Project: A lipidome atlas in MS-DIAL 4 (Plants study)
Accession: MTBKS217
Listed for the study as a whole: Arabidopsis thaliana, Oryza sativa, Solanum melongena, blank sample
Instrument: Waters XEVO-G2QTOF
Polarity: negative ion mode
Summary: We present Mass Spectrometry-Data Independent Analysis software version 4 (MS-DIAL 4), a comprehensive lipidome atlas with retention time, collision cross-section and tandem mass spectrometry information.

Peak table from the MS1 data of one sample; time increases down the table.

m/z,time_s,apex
122.038,291,3.4e2
982.542,291,3.1e2
1018.518,293,4.0e2
226.899,293,2.7e2
940.585,295,4.6e2
127.052,295,4.4e2
142.882,295,3.8e2
1011.558,295,3.8e2
759.613,297,6.2e2
826.576,297,4.7e2
144.922,297,3.2e2
912.677,297,6.2e2
439.413,297,3.6e2
947.579,297,3.4e2
1014.545,297,3.0e2
925.484,298,6.0e2
669.459,298,4.1e2
1014.517,298,3.0e2
137.010,298,2.5e2
925.499,299,5.9e2
1003.500,299,5.2e2
989.490,299,4.8e2
110.036,299,3.9e2
148.049,299,2.7e2
814.553,299,2.5e2
693.451,299,5.3e2
834.618,299,3.3e2
938.661,299,2.9e2
767.568,300,5.0e2
1111.494,300,5.0e2
199.803,300,4.1e2
768.560,300,3.1e2
975.710,300,6.4e2
695.467,300,4.8e2
985.649,300,2.9e2
255.825,300,3.6e2
671.467,300,3.3e2
137.036,300,2.5e2
842.589,300,6.8e2
156.982,300,3.9e2
